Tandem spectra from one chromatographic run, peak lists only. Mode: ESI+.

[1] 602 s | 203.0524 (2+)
main peaks, > 25 %: [203.053 122.015 121.987 121.965 78.082 78.074 78.063 70.066]
other peaks, ≤ 25 %: [214.521 147.496 126.631 122.030 122.004 121.945 108.591 78.095 78.068 78.057]

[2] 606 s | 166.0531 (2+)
main peaks, > 25 %: [74.024 56.050]
other peaks, ≤ 25 %: [166.053 149.027 122.015 121.988 121.967 102.055 78.086 78.072 78.062 75.027]

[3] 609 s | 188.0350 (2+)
main peaks, > 25 %: [188.035 124.037 122.014 122.004 121.994 121.982 121.967 121.957 121.942 108.923 78.095 78.085 78.079 78.075 78.068 78.061 78.056 78.048]

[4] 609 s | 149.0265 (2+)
main peaks, > 25 %: [149.026 122.011 121.990 121.964 78.083 78.073 78.059 65.006]
other peaks, ≤ 25 %: [126.242 121.980 121.030 108.233 78.088 78.064 65.039 62.991 61.012 57.034]

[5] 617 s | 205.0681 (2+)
main peaks, > 25 %: [205.068]
other peaks, ≤ 25 %: [214.545 214.458 126.579 126.568 122.022 122.013 122.003 121.990 121.981 121.963 78.091 78.085 78.080 78.073 78.069 78.060 78.052]

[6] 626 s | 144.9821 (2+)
main peaks, > 25 %: [122.015 121.997 121.990 121.967 78.096 78.083 78.070 78.061 78.051 62.930]
other peaks, ≤ 25 %: [126.675 126.662 122.029 121.942 121.919 78.088 78.076 54.224]

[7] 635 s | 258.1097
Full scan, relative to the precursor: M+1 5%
main peaks, > 25 %: [258.110 104.107]
other peaks, ≤ 25 %: [184.074 125.000 122.010 98.985 86.097 78.072 71.074 60.082]

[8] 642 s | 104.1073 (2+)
main peaks, > 25 %: [104.107 60.082]
other peaks, ≤ 25 %: [122.020 122.004 121.996 121.989 121.979 121.969 121.958 121.938 78.095 78.090 78.082 78.077 78.069 78.059 78.048 58.066]

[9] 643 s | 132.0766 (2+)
main peaks, > 25 %: [132.077 90.056]
other peaks, ≤ 25 %: [122.017 121.992 121.973 121.961 109.211 78.083 78.076 78.070 78.060]

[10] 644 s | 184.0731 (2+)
main peaks, > 25 %: [184.073 125.000 86.097]
other peaks, ≤ 25 %: [126.521 122.032 122.007 121.999 121.983 121.962 98.985 78.094 78.082 78.077 78.069 78.059 78.049 71.074 60.082]

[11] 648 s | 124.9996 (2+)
main peaks, > 25 %: [125.000 98.985]
other peaks, ≤ 25 %: [122.028 122.020 122.011 122.000 121.983 121.971 121.960 121.948 78.092 78.084 78.078 78.069 78.063 78.057 78.051 78.046]

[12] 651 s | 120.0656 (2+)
main peaks, > 25 %: [74.061 56.050]
other peaks, ≤ 25 %: [122.014 121.992 121.981 121.965 108.580 102.055 78.095 78.084 78.074 78.060 57.034]

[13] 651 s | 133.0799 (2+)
main peaks, > 25 %: [133.081 91.059 90.056]
other peaks, ≤ 25 %: [122.030 122.008 121.998 121.984 121.966 121.938 108.067 88.060 78.093 78.082 78.077 78.069 78.060 78.046]

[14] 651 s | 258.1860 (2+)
main peaks, > 25 %: [104.107]
other peaks, ≤ 25 %: [184.073 125.000 98.985 86.097 71.074 60.082]

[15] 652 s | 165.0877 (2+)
main peaks, > 25 %: [118.079]
other peaks, ≤ 25 %: [165.088 121.989 102.072 100.056 89.069 88.060 78.072 78.061]

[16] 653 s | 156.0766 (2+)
main peaks, > 25 %: [110.072]
other peaks, ≤ 25 %: [156.077 122.009 121.982 121.963 95.061 93.045 83.061 82.053 78.070 78.059]

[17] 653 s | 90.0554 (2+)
main peaks, > 25 %: [90.055 78.086 78.073 72.082]
other peaks, ≤ 25 %: [108.190 108.183 93.787 78.097 78.091 78.089 78.080 78.077 78.063 78.054 78.048 78.037 70.066 56.905]

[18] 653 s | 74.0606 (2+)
main peaks, > 25 %: [74.061 57.034 56.050]
other peaks, ≤ 25 %: [78.084 78.078 78.072 78.059 78.049]

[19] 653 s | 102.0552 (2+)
main peaks, > 25 %: [56.050]
other peaks, ≤ 25 %: [102.055 84.045 78.081 78.070 74.097 58.066]

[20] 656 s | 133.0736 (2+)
main peaks, > 25 %: [91.059 90.056]
other peaks, ≤ 25 %: [121.989 121.965 78.062]

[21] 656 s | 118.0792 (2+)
main peaks, > 25 %: [118.079 100.056 89.068]
other peaks, ≤ 25 %: [122.008 121.990 121.965 108.250 88.061 87.053 78.098 78.088 78.083 78.074 78.060 78.053 60.057]

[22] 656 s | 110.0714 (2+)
main peaks, > 25 %: [110.072 93.045 83.061]
other peaks, ≤ 25 %: [122.010 121.991 121.966 82.053 81.045 78.093 78.084 78.074 78.061 78.050 56.050]

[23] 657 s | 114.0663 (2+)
main peaks, > 25 %: [114.067]
other peaks, ≤ 25 %: [122.009 121.999 121.983 121.965 104.083 86.072 78.089 78.086 78.081 78.076 78.073 78.068 78.063 78.058 78.053 78.048 72.045]

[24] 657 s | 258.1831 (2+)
main peaks, > 25 %: [104.107]
other peaks, ≤ 25 %: [184.073 125.000 98.985 86.097 71.074 60.082]

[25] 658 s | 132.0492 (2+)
main peaks, > 25 %: [90.056]
other peaks, ≤ 25 %: [87.056]

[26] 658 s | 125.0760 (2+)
main peaks, > 25 %: [121.988 98.985 78.068 60.057]
other peaks, ≤ 25 %: [122.014 122.004 121.969 121.958 121.940 107.930 107.066 93.786 78.084 78.061 66.685]

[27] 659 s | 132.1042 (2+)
main peaks, > 25 %: [90.056]
other peaks, ≤ 25 %: [121.991 121.969 87.056 78.072 78.061]

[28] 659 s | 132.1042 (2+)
main peaks, > 25 %: [90.056]
other peaks, ≤ 25 %: [87.056]

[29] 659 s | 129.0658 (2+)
main peaks, > 25 %: [83.061]
other peaks, ≤ 25 %: [129.066 122.016 121.995 121.968 78.085 78.075 78.062 56.050]

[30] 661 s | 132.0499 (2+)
main peaks, > 25 %: [90.056]
other peaks, ≤ 25 %: [87.056]

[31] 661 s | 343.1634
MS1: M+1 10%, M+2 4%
main peaks, > 25 %: [212.095 132.077]
other peaks, ≤ 25 %: [343.165 121.984 78.084 78.073]

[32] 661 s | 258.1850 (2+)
main peaks, > 25 %: [104.107]
other peaks, ≤ 25 %: [184.073 125.000 98.985 86.097 71.074 60.082]

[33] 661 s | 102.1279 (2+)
main peaks, > 25 %: [102.128 56.050]
other peaks, ≤ 25 %: [84.045 78.072 74.097 58.066]

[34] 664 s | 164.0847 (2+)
main peaks, > 25 %: [164.084 117.083 117.076]
other peaks, ≤ 25 %: [122.011 121.998 121.987 121.968 118.079 108.492 101.068 99.053 89.069 88.065 78.087 78.081 78.074 78.066 78.060]

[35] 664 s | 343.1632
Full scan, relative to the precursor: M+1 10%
main peaks, > 25 %: [212.095 132.077]
other peaks, ≤ 25 %: [343.165 123.011 122.012 121.972 90.056 78.083 78.073 78.062]

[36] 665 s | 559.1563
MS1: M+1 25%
main peaks, > 25 %: [212.095]
other peaks, ≤ 25 %: [559.158 123.011 121.994]

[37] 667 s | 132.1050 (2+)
main peaks, > 25 %: [90.056]
other peaks, ≤ 25 %: [121.991 121.969 78.086 78.063]

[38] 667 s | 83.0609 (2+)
main peaks, > 25 %: [83.061 56.050]
other peaks, ≤ 25 %: [94.207 91.152 90.664 78.106 78.092 78.084 78.080 78.073 78.062 78.058 78.052 74.232 72.432 72.251 67.072 57.619]

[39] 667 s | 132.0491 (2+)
main peaks, > 25 %: [90.056]
other peaks, ≤ 25 %: [87.056]

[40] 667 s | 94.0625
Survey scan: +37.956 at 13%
main peaks, > 25 %: [78.091 78.086 78.081 78.078 78.074 78.069 78.064 78.059 78.049]

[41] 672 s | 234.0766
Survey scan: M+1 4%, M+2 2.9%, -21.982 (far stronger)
main peaks, > 25 %: [234.077 144.993 112.074]
other peaks, ≤ 25 %: [122.034 122.024 122.009 122.000 121.996 121.984 121.965 78.097 78.091 78.084 78.080 78.071 78.061 78.057 78.052]

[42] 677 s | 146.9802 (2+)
main peaks, > 25 %: [123.965 122.008 121.993 121.972 84.045 78.084 78.079 78.071 78.060 64.928]
other peaks, ≤ 25 %: [126.678 122.000 121.982 121.961 121.951 78.092 78.076 78.050]

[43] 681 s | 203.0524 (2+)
main peaks, > 25 %: [214.528 203.052 122.018 121.997 121.986 121.970 121.961 121.945 78.099 78.090 78.084 78.080 78.073 78.065 78.060 78.052]
other peaks, ≤ 25 %: [78.069 78.056]

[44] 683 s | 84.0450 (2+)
main peaks, > 25 %: [84.045 56.050]
other peaks, ≤ 25 %: [78.095 78.091 78.082 78.077 78.073 78.069 78.067 78.062 78.056 78.051 78.039]

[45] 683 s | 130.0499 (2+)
main peaks, > 25 %: [84.045]
other peaks, ≤ 25 %: [130.050 85.029 56.050]

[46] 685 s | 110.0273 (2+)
main peaks, > 25 %: [93.045 83.061 56.050]
other peaks, ≤ 25 %: [122.013 121.994 121.969 110.027 92.017 82.053 81.045 78.098 78.088 78.083 78.079 78.073 78.066 78.060 78.053]

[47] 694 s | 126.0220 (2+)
main peaks, > 25 %: [126.022 108.012]
other peaks, ≤ 25 %: [122.031 122.014 122.003 121.987 121.965 121.944 108.996 93.789 78.095 78.087 78.081 78.073 78.061 78.050 78.046 78.034]

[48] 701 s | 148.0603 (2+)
main peaks, > 25 %: [84.045]
other peaks, ≤ 25 %: [131.054 130.050 122.022 122.009 122.000 121.987 121.971 102.055 85.048 78.091 78.084 78.080 78.073 78.065 78.059 78.051 56.050]

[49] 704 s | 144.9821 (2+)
main peaks, > 25 %: [121.966 62.930]
other peaks, ≤ 25 %: [144.983 122.030 122.013 122.003 121.995 121.985 78.096 78.087 78.082 78.074 78.062 78.051 78.039]

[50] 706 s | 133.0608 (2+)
main peaks, > 25 %: [122.014 121.989 121.971 121.960 108.955 87.056 78.075 78.069 78.064 78.059 78.050 74.025]
other peaks, ≤ 25 %: [122.037 108.974 108.964 78.094 78.087 78.082]

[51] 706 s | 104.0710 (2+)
main peaks, > 25 %: [122.009 121.986 121.968 87.045 86.061 69.034 62.930]
other peaks, ≤ 25 %: [122.032 108.250 108.233 78.094 78.088 78.083 78.076 78.071 78.062 78.053 60.082]

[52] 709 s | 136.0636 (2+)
main peaks, > 25 %: [89.056]
other peaks, ≤ 25 %: [136.063 122.011 121.991 121.965 78.085 78.075 78.061 60.057]

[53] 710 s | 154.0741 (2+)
main peaks, > 25 %: [136.064 107.066 89.055]
other peaks, ≤ 25 %: [154.074 121.992 60.057]

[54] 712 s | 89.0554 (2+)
main peaks, > 25 %: [89.055 60.057]
other peaks, ≤ 25 %: [108.987 78.108 78.096 78.085 78.079 78.074 78.065 78.060 78.051 72.081 54.225]

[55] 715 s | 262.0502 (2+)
main peaks, > 25 %: [262.051 202.977 176.962 86.097]
other peaks, ≤ 25 %: [244.040 184.967 122.012 121.990 121.972 96.996 78.085 71.074 60.082]

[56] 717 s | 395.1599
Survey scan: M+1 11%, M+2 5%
main peaks, > 25 %: [395.161 184.073]
other peaks, ≤ 25 %: [125.000 98.985 86.097 71.074]

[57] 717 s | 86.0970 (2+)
main peaks, > 25 %: [86.097 71.074]
other peaks, ≤ 25 %: [78.097 78.092 78.083 78.078 78.074 78.062 78.057 78.050 78.034 69.034 58.066 56.050 54.223]

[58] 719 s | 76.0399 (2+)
main peaks, > 25 %: [78.096 78.092 78.088 78.083 78.075 78.069 78.063 78.058 78.052 76.040 58.066]
other peaks, ≤ 25 %: [94.514 89.976 78.566 64.315 63.682 54.216 53.380]

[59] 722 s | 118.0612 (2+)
main peaks, > 25 %: [118.061 101.035 76.040 73.040 72.056]
other peaks, ≤ 25 %: [122.014 121.994 121.969 89.068 78.088 78.064 55.030]

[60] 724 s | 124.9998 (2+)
main peaks, > 25 %: [125.000 98.985]
other peaks, ≤ 25 %: [122.036 122.014 122.001 121.992 121.975 121.964 109.243 78.097 78.091 78.086 78.079 78.075 78.066 78.061 78.053]

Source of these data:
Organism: Mus musculus
MS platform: Thermo Q Exactive HF hybrid Orbitrap
Study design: Mouse pancreatic cancer cells were treated with the glutamine antagonist DON, its pro-drug DRP-104, or vehicle to study effects on cellular metabolism. The design compares treated and vehicle cells by untargeted HILIC LC-MS metabolomics.
Treatment: DON (6-diazo-5-oxo-L-norleucine)
Material: cultured cells
This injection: chromatography: HILIC; SeQuant ZIC- pHILIC (150 x 2.1mm, 5um)
Study: Targeting Pancreatic Cancer Metabolic Dependencies through Glutamine Antagonism.
